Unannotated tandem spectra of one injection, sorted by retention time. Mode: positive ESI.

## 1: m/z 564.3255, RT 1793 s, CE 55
Peak,m/z,相対強度
1,55.4419,871
2,61.3890,847
3,69.3345,793
4,71.4940,991
5,79.4520,785
6,111.1190,750
7,117.3935,904
8,309.8897,999

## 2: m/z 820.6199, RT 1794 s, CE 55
Peak,m/z,相対強度
1,63.7157,716
2,221.5298,899
3,397.7266,999
4,611.4508,913
5,632.5594,910

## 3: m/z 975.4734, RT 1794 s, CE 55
Peak,m/z,相対強度
1,94.9619,732
2,195.9964,620
3,669.1091,867
4,785.6808,810
5,793.7161,877
6,869.7230,999

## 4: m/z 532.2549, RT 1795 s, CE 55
Peak,m/z,相対強度
1,50.7319,786
2,51.8583,830
3,59.6373,778
4,64.2454,820
5,65.5906,774
6,78.4940,826
7,82.7763,860
8,83.9851,909
9,88.5084,999
10,91.6331,874
11,103.1644,977
12,119.7261,999
13,192.7343,843
14,312.0652,973

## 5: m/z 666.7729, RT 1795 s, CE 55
Peak,m/z,相対強度
1,51.8019,795
2,53.7072,744
3,70.3012,772
4,78.9874,890
5,87.7928,871
6,88.4064,757
7,94.3947,803
8,103.2040,815
9,119.1733,929
10,310.2975,999
11,357.5278,938
12,629.1460,921

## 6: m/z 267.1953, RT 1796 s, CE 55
Peak,m/z,相対強度
1,68.3711,892
2,78.6561,889
3,180.0115,889
4,188.9187,999
5,257.6928,939

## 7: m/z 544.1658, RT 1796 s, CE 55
Peak,m/z,相対強度
1,79.7296,999
2,114.5356,784
3,116.7599,863
4,131.3603,916
5,301.5697,834
6,306.2703,946

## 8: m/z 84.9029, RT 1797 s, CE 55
Peak,m/z,相対強度
1,50.9267,826
2,56.3315,999
3,81.6675,979

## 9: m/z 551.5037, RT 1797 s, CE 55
Peak,m/z,相対強度
1,52.5756,659
2,53.6496,809
3,55.4233,710
4,66.3341,762
5,104.6028,820
6,125.4128,715
7,178.1648,896
8,187.4730,931
9,212.8042,981
10,232.4425,766
11,304.3848,999

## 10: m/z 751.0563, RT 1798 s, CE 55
Peak,m/z,相対強度
1,77.5470,816
2,89.8919,839
3,98.5981,999
4,207.8473,831

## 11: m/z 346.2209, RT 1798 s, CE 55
Peak,m/z,相対強度
1,57.9801,753
2,144.9329,957
3,156.8214,980
4,182.0978,917
5,198.0070,948
6,295.2916,999

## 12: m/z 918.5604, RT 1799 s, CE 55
Peak,m/z,相対強度
1,86.4273,735
2,96.3665,738
3,114.4951,779
4,210.4609,849
5,426.7921,999

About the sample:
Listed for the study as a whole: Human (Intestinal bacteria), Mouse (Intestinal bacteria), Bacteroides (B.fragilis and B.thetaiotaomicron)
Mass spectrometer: Thermo Q-Exactive HF
Sample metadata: treatment: 13C-labelled inulin tracer; method: Fmoc-derivatization-LC-HRMS; time: 24 h; material: microbial cells; sample source: mouse feces
Project: Investigation of polyamine biosynthesis and metabolism in gut microbiome by stale isotope resolved metabolomics
Repository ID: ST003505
